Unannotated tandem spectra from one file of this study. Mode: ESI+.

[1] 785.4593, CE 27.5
74.0971   1.4
81.0708   2.0
84.0448   2.1
92.8984   1.3
93.0704   1.3
236.1505   2.2
525.1865   1.6
601.1252   1.4
785.4590   100.0

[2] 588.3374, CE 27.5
69.0344   71.9
81.0706   51.2
85.0292   65.9
85.0656   60.4
91.0546   62.5
97.0289   45.4
97.0653   100.0
105.0700   47.5
107.0865   47.8
122.0969   62.5
287.2368   75.6
305.2479   74.6
408.1905   71.1
426.2026   57.5

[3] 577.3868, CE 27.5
57.0706   2.2
59.0500   2.7
67.0551   2.3
79.0549   1.5
81.0706   2.2
95.0859   2.4
105.0704   3.8
109.1016   1.6
127.0869   3.0
131.0856   1.5
141.0662   3.6
157.1335   2.1
288.1700   1.6
577.3866   100.0

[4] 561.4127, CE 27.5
105.0704   0.7
275.1997   1.4
309.2039   6.9
561.4130   100.0

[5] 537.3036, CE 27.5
67.0550   0.7
79.0549   0.7
81.0705   0.9
89.0603   1.1
91.0549   1.1
93.0706   0.7
95.0860   0.5
105.0701   1.4
133.0858   0.5
537.3037   100.0

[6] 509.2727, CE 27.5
55.0551   0.5
67.0550   0.8
69.0709   0.5
69.9315   1.8
79.0550   0.7
81.0704   1.4
91.0546   0.9
93.0705   0.5
95.0861   0.5
107.0863   0.5
131.0859   0.6
145.1012   0.7
147.0441   0.8
509.2726   100.0

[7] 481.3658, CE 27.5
57.0707   0.5
67.0550   0.8
81.0706   1.5
95.0862   0.8
205.1200   0.8
463.3531   1.5
481.3656   100.0

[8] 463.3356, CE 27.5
79.0549   2.0
106.0656   100.0

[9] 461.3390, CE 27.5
69.3037   2.6
311.2955   0.5
461.3393   100.0

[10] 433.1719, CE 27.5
95.0246   3.4
97.0290   7.8
112.0509   100.0

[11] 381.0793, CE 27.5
51.0643   4.3
53.0232   3.5
197.7670   4.2
281.6928   4.3
381.0790   100.0

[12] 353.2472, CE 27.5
67.0551   65.9
69.0707   82.2
81.0703   62.5
95.0862   100.0
105.0702   64.4
107.0859   51.3
109.1014   83.3
119.0860   93.2
121.1017   69.5
133.1014   52.5
137.0600   73.7
161.0969   43.2
254.2031   44.1
353.2457   72.7

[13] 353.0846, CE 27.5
57.0344   4.2
69.0342   5.4
75.9655   4.9
85.0291   10.1
127.0392   7.8
143.0189   9.3
167.0192   4.6
173.0304   5.1
185.0292   6.3
245.0506   11.4
302.1648   4.6
353.0846   100.0

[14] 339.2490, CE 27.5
60.0817   4.5
104.1075   100.0

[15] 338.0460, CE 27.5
69.0254   42.1
85.0649   47.0
90.0921   88.0
127.0392   55.2
145.0358   38.1
146.0362   59.7
176.0688   41.7
218.0220   100.0
230.0219   45.2
329.2353   46.1

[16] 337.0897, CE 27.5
70.0847   17.5
157.0334   4.2
217.0194   7.8
337.0876   100.0

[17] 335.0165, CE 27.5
70.0074   100.0
81.0500   32.7
108.1297   29.0
119.0192   42.8

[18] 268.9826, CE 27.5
63.9887   1.9
112.8959   1.9
133.8348   1.6
136.9401   6.2
162.9561   2.4
169.9915   1.6
211.0992   1.7
250.9714   2.6
257.2908   1.7
265.0014   1.6
268.9826   100.0

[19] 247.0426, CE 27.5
71.0884   3.5
72.0818   2.3
104.1073   1.4
229.0320   34.9
247.0428   100.0

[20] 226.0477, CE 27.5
69.9402   100.0
69.9443   54.6
188.8745   22.0
226.0482   66.4

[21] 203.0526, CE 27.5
55.0170   1.6
70.0659   1.8
93.1226   1.6
143.0190   2.2
203.0527   100.0

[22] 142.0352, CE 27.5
70.1381   100.0
81.0455   30.4
101.9460   24.1
110.7096   26.8
113.7919   24.2
119.0194   73.7
131.1993   26.7

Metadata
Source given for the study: Adiantum capillus-veneris
MS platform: Q Exactive
Project: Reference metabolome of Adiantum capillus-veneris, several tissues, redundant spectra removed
